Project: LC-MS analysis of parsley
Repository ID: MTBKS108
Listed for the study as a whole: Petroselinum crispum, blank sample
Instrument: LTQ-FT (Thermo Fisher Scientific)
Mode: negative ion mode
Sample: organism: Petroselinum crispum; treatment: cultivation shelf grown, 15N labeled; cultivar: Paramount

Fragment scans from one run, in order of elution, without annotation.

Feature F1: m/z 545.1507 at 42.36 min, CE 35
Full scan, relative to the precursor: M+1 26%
Dominant (50-100%): 485.2486,527.3038 | Major (20-50%): 174.9257,193.0701,337.0615,427.0997 | Minor (5-20%): 172.9810,207.1115,355.0361,415.4539

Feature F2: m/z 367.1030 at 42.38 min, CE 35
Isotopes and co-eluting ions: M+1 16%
Dominant (50-100%): 119.0019,190.9998 | Minor (5-20%): 163.0058,321.3372 | Trace (0-5%): 117.0183,202.9679,235.0853,307.0634,348.7104,349.3177

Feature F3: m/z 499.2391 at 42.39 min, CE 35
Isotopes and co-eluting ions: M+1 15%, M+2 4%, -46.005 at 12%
Dominant (50-100%): 453.2953 | Minor (5-20%): 455.2121,461.3744 | Trace (0-5%): 389.2701,437.4933,463.1982,481.3095

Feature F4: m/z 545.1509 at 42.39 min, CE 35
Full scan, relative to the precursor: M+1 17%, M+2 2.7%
Dominant (50-100%): 193.0073,337.1808,527.2791 | Major (20-50%): 175.0613,235.0966,236.1468,413.3777,483.3135,485.3016,501.2911

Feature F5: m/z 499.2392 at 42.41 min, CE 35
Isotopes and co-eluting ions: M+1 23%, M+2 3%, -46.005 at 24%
Dominant (50-100%): 453.3444 | Major (20-50%): 455.3605 | Minor (5-20%): 461.3065,463.2216,471.2943 | Trace (0-5%): 399.2534,413.3230,437.3491,469.0253,481.2759

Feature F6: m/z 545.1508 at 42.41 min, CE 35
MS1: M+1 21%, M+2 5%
Dominant (50-100%): 193.0540,337.2186,485.2575,527.2835 | Major (20-50%): 235.1326,399.2060 | Minor (5-20%): 174.9842,269.1142,427.3856,497.3592

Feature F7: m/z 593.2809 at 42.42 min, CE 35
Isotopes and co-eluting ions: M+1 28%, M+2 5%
Dominant (50-100%): 471.1855,575.4936 | Major (20-50%): 417.4190 | Minor (5-20%): 299.1445,427.2532,461.3195,473.2410,547.3530,549.3163,574.7536

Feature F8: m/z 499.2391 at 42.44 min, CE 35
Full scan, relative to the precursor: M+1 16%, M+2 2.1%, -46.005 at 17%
Dominant (50-100%): 453.3694 | Minor (5-20%): 455.3347,461.2853 | Trace (0-5%): 293.2481,318.6981,399.2326,437.1844,462.2981,463.1744,481.5134

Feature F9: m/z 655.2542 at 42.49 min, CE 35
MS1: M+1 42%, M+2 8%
Dominant (50-100%): 637.2725 | Major (20-50%): 619.4109 | Minor (5-20%): 361.1923,457.2299,479.4009,577.3162,595.4131,607.4500,625.2414 | Trace (0-5%): 565.4429

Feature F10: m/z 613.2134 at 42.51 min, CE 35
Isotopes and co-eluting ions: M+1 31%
Dominant (50-100%): 301.9034,423.3090,437.4568,568.3713,569.3058,590.8419,595.1397 | Major (20-50%): 481.3937,525.3617,567.2184

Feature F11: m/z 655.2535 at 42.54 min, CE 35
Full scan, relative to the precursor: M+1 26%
Dominant (50-100%): 637.2972 | Major (20-50%): 457.2627,479.3109,619.4578 | Minor (5-20%): 439.3001,577.3616,595.4223,607.4532,618.8338,625.4673

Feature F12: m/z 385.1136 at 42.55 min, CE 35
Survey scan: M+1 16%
Dominant (50-100%): 267.1655 | Minor (5-20%): 249.1310

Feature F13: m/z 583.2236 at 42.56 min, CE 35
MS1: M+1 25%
Dominant (50-100%): 539.2435 | Major (20-50%): 407.3935,451.3843,497.5438,564.2628,565.4453 | Minor (5-20%): 377.8735,403.4539,453.4289,537.3608

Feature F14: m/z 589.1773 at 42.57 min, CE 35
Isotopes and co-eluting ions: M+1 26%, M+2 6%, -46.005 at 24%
Dominant (50-100%): 414.1576,432.2733 | Major (20-50%): 413.2476,431.3320,433.2939,450.3497 | Minor (5-20%): 173.0544,301.0652,415.2823,571.3610

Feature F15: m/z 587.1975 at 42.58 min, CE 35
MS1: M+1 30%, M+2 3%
Dominant (50-100%): 413.2000,431.2097 | Major (20-50%): 449.3372 | Minor (5-20%): 173.0267 | Trace (0-5%): 197.0490,281.0684,299.1847,347.3395,433.1315,569.2880

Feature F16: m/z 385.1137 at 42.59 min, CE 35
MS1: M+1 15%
Dominant (50-100%): 267.0641 | Minor (5-20%): 249.0802

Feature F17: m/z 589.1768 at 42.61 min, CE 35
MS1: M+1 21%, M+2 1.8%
Dominant (50-100%): 414.2195,432.2000,433.2239 | Major (20-50%): 301.2397,413.2548,431.1956,450.1949 | Minor (5-20%): 173.0830,415.2046,571.3823

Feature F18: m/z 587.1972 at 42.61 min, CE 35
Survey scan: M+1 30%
Dominant (50-100%): 431.1921 | Major (20-50%): 413.2654 | Minor (5-20%): 173.1526,449.2142 | Trace (0-5%): 197.1007,299.3473,569.4610

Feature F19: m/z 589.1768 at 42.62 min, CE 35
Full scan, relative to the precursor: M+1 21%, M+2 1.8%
Dominant (50-100%): 433.2972 | Major (20-50%): 301.0771,413.2486,414.2598,415.3154,432.4648,545.3404,571.4006 | Minor (5-20%): 431.4153,451.3524

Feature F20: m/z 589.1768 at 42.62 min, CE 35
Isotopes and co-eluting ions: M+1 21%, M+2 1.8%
Dominant (50-100%): 547.3564 | Major (20-50%): 573.3829 | Minor (5-20%): 383.0181,415.2791,433.2863,434.2900,507.2701,531.2760,544.9908,555.3195

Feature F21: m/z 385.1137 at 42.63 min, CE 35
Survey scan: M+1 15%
Dominant (50-100%): 267.1149 | Minor (5-20%): 249.1477 | Trace (0-5%): 179.1111,180.1565

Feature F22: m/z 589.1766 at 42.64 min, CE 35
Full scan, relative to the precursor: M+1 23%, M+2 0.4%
Dominant (50-100%): 414.2054,432.2249 | Major (20-50%): 413.2888,431.1690,433.2264,450.3582 | Minor (5-20%): 173.0993,301.2008,415.2878,571.3541

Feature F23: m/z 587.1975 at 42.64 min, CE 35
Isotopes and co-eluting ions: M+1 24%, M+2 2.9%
Dominant (50-100%): 413.2502,431.1970 | Minor (5-20%): 173.0780,449.2940 | Trace (0-5%): 299.0623,305.1528,347.0725,569.2599

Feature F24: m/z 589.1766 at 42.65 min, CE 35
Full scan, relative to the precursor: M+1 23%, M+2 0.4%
Dominant (50-100%): 301.1074,415.2117,433.2316 | Major (20-50%): 414.1862,432.1539,571.2747 | Minor (5-20%): 413.1611,434.1381,545.3025,572.3848

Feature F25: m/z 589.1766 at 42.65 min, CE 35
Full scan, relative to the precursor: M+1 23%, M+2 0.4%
Dominant (50-100%): 547.4387,573.4439 | Major (20-50%): 415.2526,432.7267,434.3902,531.3656,544.9825,572.1584 | Minor (5-20%): 511.2845,546.1570

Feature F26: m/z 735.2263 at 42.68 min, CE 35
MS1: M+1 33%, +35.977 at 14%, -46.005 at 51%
Dominant (50-100%): 269.1756,563.6268,564.2809,565.3619,606.2181,691.3615,717.3661 | Major (20-50%): 270.1601,675.1296,689.3130

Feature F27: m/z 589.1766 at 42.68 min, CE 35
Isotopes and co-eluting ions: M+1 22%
Dominant (50-100%): 573.3162 | Major (20-50%): 302.1374,415.2482,433.1898,434.2130,531.2147,572.1591 | Minor (5-20%): 545.2737,547.4129,555.4035

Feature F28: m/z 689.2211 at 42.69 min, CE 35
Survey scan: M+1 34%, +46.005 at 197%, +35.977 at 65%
Dominant (50-100%): 269.0699,563.2232 | Major (20-50%): 545.2700,557.2949 | Minor (5-20%): 443.2567,605.2604,645.2933 | Trace (0-5%): 311.1415,431.2098,539.3077

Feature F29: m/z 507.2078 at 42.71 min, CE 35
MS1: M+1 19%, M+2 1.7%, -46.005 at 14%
Dominant (50-100%): 461.2756 | Trace (0-5%): 489.3847

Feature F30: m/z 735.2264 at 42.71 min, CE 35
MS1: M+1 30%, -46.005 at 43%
Dominant (50-100%): 564.4656,691.4105,717.3360 | Major (20-50%): 269.1982,563.5275,606.4231,716.3358 | Minor (5-20%): 607.2072,690.1298,698.4158

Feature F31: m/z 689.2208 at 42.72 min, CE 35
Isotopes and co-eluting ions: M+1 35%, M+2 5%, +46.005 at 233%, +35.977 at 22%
Dominant (50-100%): 269.0322,563.2165 | Major (20-50%): 545.2562,557.2617 | Minor (5-20%): 311.1396,443.1898,605.2701 | Trace (0-5%): 431.1862,539.2645,645.2919

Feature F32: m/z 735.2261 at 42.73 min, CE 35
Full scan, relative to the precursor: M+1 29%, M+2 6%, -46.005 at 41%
Dominant (50-100%): 564.4291,573.1351,606.1470,690.2606,691.3982 | Major (20-50%): 269.1132,565.3934,607.1978,689.1766,717.2126

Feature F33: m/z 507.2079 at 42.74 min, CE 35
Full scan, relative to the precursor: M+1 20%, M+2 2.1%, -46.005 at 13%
Dominant (50-100%): 461.2438 | Trace (0-5%): 309.0265,488.5090,489.3931

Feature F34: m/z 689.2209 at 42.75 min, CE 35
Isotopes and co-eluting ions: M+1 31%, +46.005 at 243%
Dominant (50-100%): 269.0345,563.2604 | Major (20-50%): 545.3157,557.2510 | Minor (5-20%): 443.2132,605.2486 | Trace (0-5%): 311.1044,431.3047,539.1360,645.3939

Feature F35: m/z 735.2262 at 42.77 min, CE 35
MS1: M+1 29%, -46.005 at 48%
Dominant (50-100%): 565.1716,691.3803,692.3517,717.4493 | Major (20-50%): 270.1494,335.2002,485.4026,573.4255,656.0917,718.4614

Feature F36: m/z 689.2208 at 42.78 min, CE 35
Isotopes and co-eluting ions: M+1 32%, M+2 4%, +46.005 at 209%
Dominant (50-100%): 269.0402,563.2214 | Major (20-50%): 270.0969,557.2844,564.2761 | Minor (5-20%): 443.2289,545.2343,546.2923,558.3875,605.2933

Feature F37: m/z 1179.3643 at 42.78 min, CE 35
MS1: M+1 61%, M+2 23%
Dominant (50-100%): 741.8344,964.4746,975.3624,1028.2668,1069.4919,1161.6082 | Major (20-50%): 665.4141,785.6327,1148.5881,1149.4899

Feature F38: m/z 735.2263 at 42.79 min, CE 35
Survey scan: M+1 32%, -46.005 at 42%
Dominant (50-100%): 565.3943,566.3998,691.5113,717.4033,719.9899 | Major (20-50%): 464.3715,559.9483,631.3325,633.5299,692.6428

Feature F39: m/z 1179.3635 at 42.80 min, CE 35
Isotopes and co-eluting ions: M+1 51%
Dominant (50-100%): 521.0171,535.2981,787.2941,908.8922,967.4952,1149.9576 | Major (20-50%): 587.6295,831.5692,1134.3474,1160.3464

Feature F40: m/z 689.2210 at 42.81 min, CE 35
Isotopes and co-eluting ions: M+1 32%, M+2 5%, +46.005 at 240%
Dominant (50-100%): 269.0695,563.2708 | Major (20-50%): 557.3126,564.2532 | Minor (5-20%): 270.1000,443.1734,545.2186,546.2827,558.3762,605.2133

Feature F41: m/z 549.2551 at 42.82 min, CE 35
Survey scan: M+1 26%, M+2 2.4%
Dominant (50-100%): 373.2498,505.3732,531.3302 | Major (20-50%): 487.2560 | Minor (5-20%): 345.2805,391.0693,431.3655,507.4442,520.6132,530.5547

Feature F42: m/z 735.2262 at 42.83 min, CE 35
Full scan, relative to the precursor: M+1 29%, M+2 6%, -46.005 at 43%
Dominant (50-100%): 560.4572,573.7570,650.3887,691.4727,692.2219,717.3340 | Major (20-50%): 270.1002,690.5822,700.1762,706.2908

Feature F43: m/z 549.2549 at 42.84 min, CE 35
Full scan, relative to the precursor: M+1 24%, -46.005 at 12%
Dominant (50-100%): 505.3311,531.4815 | Major (20-50%): 325.3398,373.2623,487.3777,489.1721 | Minor (5-20%): 275.2477,387.2184,389.3232,507.1755

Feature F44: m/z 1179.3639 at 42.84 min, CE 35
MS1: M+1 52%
Dominant (50-100%): 721.4447 | Major (20-50%): 688.3147,1135.6016 | Minor (5-20%): 1003.7229,1161.4890

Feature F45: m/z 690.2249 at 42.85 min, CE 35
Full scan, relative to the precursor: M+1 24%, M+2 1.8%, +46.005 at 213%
Dominant (50-100%): 269.1014,563.2357 | Major (20-50%): 557.3080,564.2743 | Minor (5-20%): 270.1038,311.0717,545.2163,546.2625,558.4161,605.2029

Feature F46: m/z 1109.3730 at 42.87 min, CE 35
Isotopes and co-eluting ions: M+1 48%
Dominant (50-100%): 342.2998,465.2410,1022.2322,1065.3247 | Major (20-50%): 663.7490,725.2926,780.4753,903.5560,915.7987,1091.6438

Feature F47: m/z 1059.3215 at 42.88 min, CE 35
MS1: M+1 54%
Dominant (50-100%): 875.5725,935.4042 | Major (20-50%): 865.5101,1014.8816,1015.7557 | Minor (5-20%): 413.3698,969.4407,1041.6190

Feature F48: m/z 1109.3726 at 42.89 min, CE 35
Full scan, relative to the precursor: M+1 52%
Dominant (50-100%): 932.6770,1087.1079 | Major (20-50%): 651.8381,819.5001,1035.7306,1047.7941,1064.6604,1065.3030,1091.7180 | Minor (5-20%): 1090.7563

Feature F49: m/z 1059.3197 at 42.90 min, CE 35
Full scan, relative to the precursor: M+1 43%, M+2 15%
Dominant (50-100%): 935.7449 | Major (20-50%): 431.2587,547.7902,635.4704,873.3917,1041.0199,1042.5292 | Minor (5-20%): 739.5884,759.4504,1024.3977

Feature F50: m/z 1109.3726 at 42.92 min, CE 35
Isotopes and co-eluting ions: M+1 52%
Dominant (50-100%): 551.4479,567.4910,860.5148,1066.3538,1092.5940 | Major (20-50%): 752.3774,910.1940,930.4539,1022.5404,1034.4105

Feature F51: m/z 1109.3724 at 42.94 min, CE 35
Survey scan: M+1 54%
Dominant (50-100%): 440.9783,822.1449,1090.6208 | Major (20-50%): 478.1996,559.5728,575.0338,639.2083,1065.6367,1073.4552,1093.0598

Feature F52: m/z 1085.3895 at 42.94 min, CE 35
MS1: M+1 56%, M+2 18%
Dominant (50-100%): 1049.4718,1067.4233 | Major (20-50%): 597.1387,769.1335,983.4473,1055.7448 | Minor (5-20%): 551.2644,905.5953,941.5480,1037.2355

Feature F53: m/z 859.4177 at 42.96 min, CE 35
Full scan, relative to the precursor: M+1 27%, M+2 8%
Dominant (50-100%): 841.5154 | Major (20-50%): 683.4127 | Minor (5-20%): 359.4163,521.5039,679.4431,681.4649,697.3881,823.6298,840.4659 | Trace (0-5%): 799.4212

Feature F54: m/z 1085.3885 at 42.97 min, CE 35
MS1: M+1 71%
Dominant (50-100%): 1067.2825 | Major (20-50%): 445.0090,615.4531,815.1051,835.4877,909.6398,934.8888,979.3594,1049.2949 | Minor (5-20%): 619.3219

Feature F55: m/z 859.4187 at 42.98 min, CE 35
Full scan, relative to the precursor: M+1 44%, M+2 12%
Dominant (50-100%): 841.5815 | Major (20-50%): 683.5017,840.5150 | Minor (5-20%): 359.4398,521.4250,682.6876 | Trace (0-5%): 520.5112,679.4405,797.1536,829.6655

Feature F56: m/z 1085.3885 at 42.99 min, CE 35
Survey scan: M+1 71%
Dominant (50-100%): 1050.4209,1068.4150 | Major (20-50%): 522.2037,626.4808,638.7871,747.2444,770.2278,878.4875,924.5249,960.4012

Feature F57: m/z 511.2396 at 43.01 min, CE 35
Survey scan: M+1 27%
Dominant (50-100%): 465.3984 | Major (20-50%): 431.2426,493.3496 | Minor (5-20%): 174.9313,335.1439,349.2454,451.3129,464.2700 | Trace (0-5%): 213.0237,226.9819

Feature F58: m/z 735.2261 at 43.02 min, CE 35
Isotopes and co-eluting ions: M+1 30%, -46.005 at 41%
Dominant (50-100%): 561.2766,645.5207,693.3151,719.1072 | Major (20-50%): 566.5066,575.4251,592.5945,601.4421,621.3144,649.3328

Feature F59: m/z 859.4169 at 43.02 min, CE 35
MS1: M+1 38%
Dominant (50-100%): 841.5574 | Major (20-50%): 683.6367,840.5773 | Minor (5-20%): 521.3930,679.3140,682.4191,701.4113,823.4847 | Trace (0-5%): 779.1973,799.4442

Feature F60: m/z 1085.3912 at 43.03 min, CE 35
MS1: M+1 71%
Dominant (50-100%): 1049.3655,1067.2864 | Major (20-50%): 494.1917,645.4227,792.3787,849.4532,925.8389,997.7229 | Minor (5-20%): 1003.9276,1032.5079

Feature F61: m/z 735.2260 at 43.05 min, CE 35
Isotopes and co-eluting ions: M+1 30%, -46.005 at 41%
Dominant (50-100%): 561.2239 | Major (20-50%): 608.2511,645.3956,693.4885,719.5115,727.3456 | Minor (5-20%): 269.1911,548.2276,651.3428,718.6754

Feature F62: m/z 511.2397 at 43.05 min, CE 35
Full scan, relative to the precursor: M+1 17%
Dominant (50-100%): 465.3925 | Minor (5-20%): 335.3094,349.3491,431.3141,451.2352,464.2704,493.3920 | Trace (0-5%): 213.0299,227.0677,393.3201

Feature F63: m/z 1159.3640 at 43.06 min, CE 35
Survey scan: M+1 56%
Dominant (50-100%): 613.2848,1136.6504 | Major (20-50%): 847.3795,945.3519,947.4244,1035.6365,1066.6768,1069.5859,1113.5171,1141.6658

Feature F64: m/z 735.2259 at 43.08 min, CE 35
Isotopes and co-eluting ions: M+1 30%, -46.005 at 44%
Dominant (50-100%): 561.3073 | Major (20-50%): 566.3120,608.2636,645.4711,693.6622,718.7756,719.4690 | Minor (5-20%): 548.3106,560.4415,692.6617

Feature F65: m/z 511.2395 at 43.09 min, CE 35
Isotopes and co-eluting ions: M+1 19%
Dominant (50-100%): 465.4069 | Major (20-50%): 464.6904,493.3200 | Minor (5-20%): 175.0884,213.0679,335.3151,349.3231,431.2834,451.2216,475.0388

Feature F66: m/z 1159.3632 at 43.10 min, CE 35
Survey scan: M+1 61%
Dominant (50-100%): 898.3607,1129.7034,1141.1765 | Major (20-50%): 629.6006,693.2139,744.2995,886.3735,1025.3882,1045.7585,1115.4438

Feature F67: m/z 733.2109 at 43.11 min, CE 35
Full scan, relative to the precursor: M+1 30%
Dominant (50-100%): 269.0931,563.2657,605.2562 | Major (20-50%): 463.2831,545.2900 | Trace (0-5%): 310.9884,431.2681,564.3137,689.3305,715.2498

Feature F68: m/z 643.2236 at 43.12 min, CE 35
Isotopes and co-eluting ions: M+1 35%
Dominant (50-100%): 466.4116 | Major (20-50%): 465.3591,624.4279 | Minor (5-20%): 373.1760,457.3456,467.4639,555.3674,625.3803 | Trace (0-5%): 580.3331,582.3796

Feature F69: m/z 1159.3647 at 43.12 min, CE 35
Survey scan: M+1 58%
Dominant (50-100%): 569.2367,593.3712,695.4762,727.5915,747.6759,1123.8613 | Major (20-50%): 511.4278,723.1989,1019.9297,1141.9719

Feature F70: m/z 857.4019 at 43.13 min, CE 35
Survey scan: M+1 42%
Dominant (50-100%): 839.4373 | Major (20-50%): 519.4842,681.4577 | Minor (5-20%): 795.3245,797.4075,813.4140,821.5522 | Trace (0-5%): 679.5795,695.5760,777.6287

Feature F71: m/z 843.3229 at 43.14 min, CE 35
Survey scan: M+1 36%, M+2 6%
Dominant (50-100%): 783.3956,811.3950 | Major (20-50%): 751.4236 | Minor (5-20%): 782.5975,793.5067,810.6194,825.4575 | Trace (0-5%): 685.3580,750.4845,824.2924

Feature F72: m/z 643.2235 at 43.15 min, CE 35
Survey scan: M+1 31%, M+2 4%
Dominant (50-100%): 466.3684 | Major (20-50%): 465.3914 | Minor (5-20%): 448.4268,457.2535,467.4844,580.4859,582.5724,583.4566,624.4023,625.3400

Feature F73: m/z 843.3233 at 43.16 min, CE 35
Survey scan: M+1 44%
Dominant (50-100%): 783.4338,811.4036 | Major (20-50%): 751.3935 | Minor (5-20%): 782.5370,793.3907,810.5502,825.3346 | Trace (0-5%): 685.3948,750.4265,824.3340

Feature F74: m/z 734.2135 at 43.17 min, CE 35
Dominant (50-100%): 269.0430,563.2554,564.2618,605.2493,606.2326 | Major (20-50%): 270.0803,463.2134,545.2678,546.2635 | Minor (5-20%): 464.3148

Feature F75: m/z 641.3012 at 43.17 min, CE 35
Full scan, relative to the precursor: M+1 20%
Dominant (50-100%): 465.3513 | Major (20-50%): 623.4676 | Minor (5-20%): 447.3748,579.3794,581.4432 | Trace (0-5%): 405.3654,497.4555,539.3474,597.2872,622.2498

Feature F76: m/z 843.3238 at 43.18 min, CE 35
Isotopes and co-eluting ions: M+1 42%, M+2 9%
Dominant (50-100%): 783.4697,811.3987 | Major (20-50%): 751.5074 | Minor (5-20%): 750.7601,782.6143,793.3842,810.5763,825.4130 | Trace (0-5%): 685.3582,824.3687

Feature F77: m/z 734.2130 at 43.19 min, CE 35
Dominant (50-100%): 269.0813,563.2410,564.3058,605.2582,606.3475 | Major (20-50%): 270.0837,463.2010,545.2361,546.3457 | Minor (5-20%): 464.2621

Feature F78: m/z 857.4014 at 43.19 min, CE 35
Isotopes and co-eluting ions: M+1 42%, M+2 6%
Dominant (50-100%): 839.4526 | Major (20-50%): 681.5369 | Minor (5-20%): 357.2768,519.4282,677.5488,797.5724 | Trace (0-5%): 501.3708,551.2342,777.5769,813.2234

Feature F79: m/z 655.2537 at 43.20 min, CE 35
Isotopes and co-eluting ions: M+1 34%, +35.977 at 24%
Dominant (50-100%): 637.3069 | Major (20-50%): 619.4364 | Minor (5-20%): 577.3874,595.4448,601.3837,625.2773 | Trace (0-5%): 361.2041,583.3468,607.2234,618.7838

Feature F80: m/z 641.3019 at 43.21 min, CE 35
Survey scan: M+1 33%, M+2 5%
Dominant (50-100%): 465.3408 | Major (20-50%): 623.4528 | Minor (5-20%): 447.3715,579.4412,581.5081 | Trace (0-5%): 405.3223,497.4173,539.3666,561.2372,622.4086

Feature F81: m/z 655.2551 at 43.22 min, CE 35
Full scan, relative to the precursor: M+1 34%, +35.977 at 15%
Dominant (50-100%): 637.2881 | Major (20-50%): 619.3123 | Minor (5-20%): 577.3345,595.3800,625.2515 | Trace (0-5%): 343.2561,361.2700,583.1481,601.2445,607.4205

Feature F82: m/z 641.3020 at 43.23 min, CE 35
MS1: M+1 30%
Dominant (50-100%): 465.3651 | Major (20-50%): 623.3848 | Minor (5-20%): 447.3384,497.3058,579.4399,581.3926 | Trace (0-5%): 405.3269,539.3698,597.4036,605.4648

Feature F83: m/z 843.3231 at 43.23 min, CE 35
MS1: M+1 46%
Dominant (50-100%): 783.3783,811.3576 | Major (20-50%): 784.4705,812.4482 | Minor (5-20%): 751.3791,752.3785,793.3760,825.3699,826.4225 | Trace (0-5%): 794.3953

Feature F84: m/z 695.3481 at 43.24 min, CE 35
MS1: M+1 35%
Dominant (50-100%): 403.1699,677.5540 | Major (20-50%): 269.1996,433.2943,519.4933,533.2616,545.1782,651.2850 | Minor (5-20%): 253.0549,271.0987

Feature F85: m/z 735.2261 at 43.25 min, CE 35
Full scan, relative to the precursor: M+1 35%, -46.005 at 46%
Dominant (50-100%): 564.2366,565.2487,606.2189,607.2376 | Major (20-50%): 269.0894,270.0715,546.2837,563.2422 | Minor (5-20%): 271.1617,605.2004

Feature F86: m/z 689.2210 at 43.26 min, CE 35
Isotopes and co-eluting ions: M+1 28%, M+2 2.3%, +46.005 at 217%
Dominant (50-100%): 269.1144,563.3172 | Major (20-50%): 545.2443,557.3469 | Minor (5-20%): 311.1750,443.2780,605.3380 | Trace (0-5%): 431.2437,539.3514,645.2847

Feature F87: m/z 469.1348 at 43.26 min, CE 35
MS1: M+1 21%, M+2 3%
Dominant (50-100%): 325.1844 | Minor (5-20%): 161.0413,367.2008,425.1857 | Trace (0-5%): 305.1823,336.3584,407.2104,423.3123,441.3001,451.1979

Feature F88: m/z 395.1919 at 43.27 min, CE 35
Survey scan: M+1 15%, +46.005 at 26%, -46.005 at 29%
Dominant (50-100%): 263.1261 | Minor (5-20%): 160.9801,377.2699 | Trace (0-5%): 159.0424,191.1125,233.1606,274.9663,333.0390,349.1937,351.3083

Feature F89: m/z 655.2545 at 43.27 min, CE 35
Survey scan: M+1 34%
Dominant (50-100%): 637.3785 | Major (20-50%): 619.2672 | Minor (5-20%): 577.2964,595.3408,601.5004,607.3800,625.3649,636.7738 | Trace (0-5%): 361.2943,479.4937

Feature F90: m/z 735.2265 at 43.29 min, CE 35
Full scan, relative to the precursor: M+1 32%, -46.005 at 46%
Dominant (50-100%): 269.0408,564.3021,606.2388 | Major (20-50%): 270.0799,546.3149,563.2781,565.3543,607.2845 | Minor (5-20%): 464.2147,605.2150

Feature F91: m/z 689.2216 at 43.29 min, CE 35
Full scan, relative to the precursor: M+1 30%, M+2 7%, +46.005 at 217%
Dominant (50-100%): 269.0783,545.2051,563.3309 | Major (20-50%): 557.3615 | Minor (5-20%): 443.2186,605.3027 | Trace (0-5%): 311.1068,431.3210,539.3153,564.3847

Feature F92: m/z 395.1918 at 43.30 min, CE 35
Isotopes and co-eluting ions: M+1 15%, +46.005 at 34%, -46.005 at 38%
Dominant (50-100%): 263.1751 | Minor (5-20%): 160.9691,377.3321 | Trace (0-5%): 124.9193,142.9455,233.0631,293.2253,305.1768,333.2172,334.9544

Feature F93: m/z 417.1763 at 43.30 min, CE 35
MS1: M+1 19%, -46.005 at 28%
Dominant (50-100%): 373.2347,399.2533 | Major (20-50%): 219.0097 | Minor (5-20%): 160.9775,180.9933,236.9846,255.2473,345.0409,355.3033,370.9223

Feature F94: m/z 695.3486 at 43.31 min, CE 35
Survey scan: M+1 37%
Dominant (50-100%): 269.0784,677.4707 | Major (20-50%): 545.2008,563.2280,651.2652 | Minor (5-20%): 403.1564,431.1929,519.4623,533.3310,635.3522

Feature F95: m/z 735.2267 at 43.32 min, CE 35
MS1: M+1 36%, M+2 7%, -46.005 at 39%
Dominant (50-100%): 564.2923,565.2701,607.3079,649.3100 | Major (20-50%): 269.1327,270.1351,563.3480,605.1745,606.2792,691.5044

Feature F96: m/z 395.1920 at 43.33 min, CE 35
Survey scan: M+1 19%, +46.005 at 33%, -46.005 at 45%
Dominant (50-100%): 263.1993 | Minor (5-20%): 160.9875,348.9143,377.3066 | Trace (0-5%): 131.0868,191.0787,215.0796,233.1221,333.3495

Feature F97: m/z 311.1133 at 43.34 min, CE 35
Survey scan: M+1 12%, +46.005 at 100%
Dominant (50-100%): 147.0770,283.1545 | Major (20-50%): 293.3047 | Minor (5-20%): 102.9004,161.0740,223.2521,248.9259,267.1003,271.2794,296.1562

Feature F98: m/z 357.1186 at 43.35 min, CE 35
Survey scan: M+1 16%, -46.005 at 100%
Dominant (50-100%): 193.0088,194.0679,195.0894,329.2852 | Major (20-50%): 150.9789,153.0602,297.3157,312.9922,339.1882,342.1508

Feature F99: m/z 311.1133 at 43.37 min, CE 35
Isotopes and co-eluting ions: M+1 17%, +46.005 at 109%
Dominant (50-100%): 147.0256 | Major (20-50%): 230.9682,283.0637 | Minor (5-20%): 190.9566,205.0164,225.2370,231.8543,268.0820,277.2520,293.2255

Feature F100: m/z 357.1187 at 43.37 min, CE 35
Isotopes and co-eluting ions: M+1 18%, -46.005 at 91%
Dominant (50-100%): 193.1856,194.1675,195.0726,297.0180 | Major (20-50%): 313.2790,329.2077,339.2436,342.1758 | Minor (5-20%): 151.1279,310.0574

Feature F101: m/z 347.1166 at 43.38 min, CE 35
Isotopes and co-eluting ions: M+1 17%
Dominant (50-100%): 267.1554 | Major (20-50%): 155.0586,329.2784 | Minor (5-20%): 205.1396,223.2095,303.3019 | Trace (0-5%): 187.1882

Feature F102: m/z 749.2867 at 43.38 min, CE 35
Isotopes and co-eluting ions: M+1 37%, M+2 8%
Dominant (50-100%): 705.1782,731.5284 | Major (20-50%): 563.2263,593.3482,627.3664,713.3493,717.2125,730.3489 | Minor (5-20%): 349.0986,704.0275

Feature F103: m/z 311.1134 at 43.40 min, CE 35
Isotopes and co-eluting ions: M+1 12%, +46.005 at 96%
Dominant (50-100%): 147.0862,283.0695 | Major (20-50%): 293.1423,296.1791 | Minor (5-20%): 188.9547,231.1188,251.2412,253.0744,267.2942,275.2593

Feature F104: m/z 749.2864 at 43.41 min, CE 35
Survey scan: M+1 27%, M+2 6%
Dominant (50-100%): 704.9418,731.4323 | Major (20-50%): 349.1343,573.4313,593.2508,627.3387,661.2100,730.7896 | Minor (5-20%): 393.1368,689.5190

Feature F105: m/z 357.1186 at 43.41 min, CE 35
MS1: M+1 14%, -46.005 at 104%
Dominant (50-100%): 151.0195,194.9913,297.1134 | Major (20-50%): 153.0451,193.0461,313.3030,339.2401,342.1210 | Minor (5-20%): 194.2322,329.2078

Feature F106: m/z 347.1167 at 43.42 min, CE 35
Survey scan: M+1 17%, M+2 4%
Dominant (50-100%): 267.1725 | Major (20-50%): 155.0087 | Minor (5-20%): 205.1614,303.2487,329.2305 | Trace (0-5%): 187.1279,223.1047

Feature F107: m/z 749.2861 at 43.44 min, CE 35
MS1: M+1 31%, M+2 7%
Dominant (50-100%): 661.2900,663.4127,704.4735,705.5028,731.4526 | Major (20-50%): 349.1892,569.4462,572.6264,573.4077,587.3162

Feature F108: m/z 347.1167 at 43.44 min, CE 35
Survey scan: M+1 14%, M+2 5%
Dominant (50-100%): 267.1558 | Major (20-50%): 155.0916 | Minor (5-20%): 205.2397,223.1493,303.2673,329.1608 | Trace (0-5%): 187.1476,268.2263,284.9822

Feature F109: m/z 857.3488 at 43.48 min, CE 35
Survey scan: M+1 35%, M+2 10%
Dominant (50-100%): 839.4035 | Major (20-50%): 519.4383,551.3955,681.5065 | Minor (5-20%): 311.1308,347.2115,579.2255,797.3900,813.3986,827.4533

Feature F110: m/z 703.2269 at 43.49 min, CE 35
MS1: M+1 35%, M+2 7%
Dominant (50-100%): 526.4516,527.3353,684.3524 | Major (20-50%): 269.2010,469.4869,563.3558,685.3002 | Minor (5-20%): 508.3419,522.4866,545.4003

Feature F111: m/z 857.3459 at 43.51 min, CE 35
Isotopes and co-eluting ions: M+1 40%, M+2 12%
Dominant (50-100%): 839.5236 | Major (20-50%): 551.3160,681.6225 | Minor (5-20%): 519.4913,579.3840,680.9436,694.5167,797.3926,827.6115,838.4966

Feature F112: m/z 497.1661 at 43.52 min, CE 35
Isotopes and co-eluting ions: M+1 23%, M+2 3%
Dominant (50-100%): 163.0146,333.2507,479.2552 | Major (20-50%): 189.0057 | Minor (5-20%): 171.0714,195.0624,231.0644,237.1620,273.1557,325.1662

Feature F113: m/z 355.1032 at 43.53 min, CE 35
Dominant (50-100%): 193.2460,340.2372 | Major (20-50%): 221.1645,295.1925,327.0449,337.2037 | Minor (5-20%): 147.0482,222.2454,282.9866,311.2821

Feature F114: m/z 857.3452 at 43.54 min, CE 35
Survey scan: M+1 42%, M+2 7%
Dominant (50-100%): 839.5048 | Major (20-50%): 551.2759,681.4595 | Minor (5-20%): 519.4368,694.1751,695.3644,797.3369,821.4777,825.3661,838.4756

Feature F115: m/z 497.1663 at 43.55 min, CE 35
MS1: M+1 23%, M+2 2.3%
Dominant (50-100%): 163.0880,333.1685,479.2186 | Major (20-50%): 189.1243 | Minor (5-20%): 171.0979,177.0800,195.0368,236.7832,273.1810,325.0727

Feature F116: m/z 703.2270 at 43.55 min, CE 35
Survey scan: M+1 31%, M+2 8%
Dominant (50-100%): 684.3815,685.2979 | Major (20-50%): 399.2683,526.4534,527.1825,563.0540 | Minor (5-20%): 431.1434,525.2781,545.4135,659.2936

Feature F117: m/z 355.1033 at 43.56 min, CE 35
Dominant (50-100%): 340.2487 | Major (20-50%): 294.9734,337.3041 | Minor (5-20%): 161.9799,211.2122,217.2550,282.3011,311.1465,336.3353,339.3152

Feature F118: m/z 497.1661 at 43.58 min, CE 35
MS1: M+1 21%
Dominant (50-100%): 162.9931,333.2218,479.2879 | Major (20-50%): 189.0902 | Minor (5-20%): 171.0272,177.0713,195.0092,236.9686,273.0167,315.1080
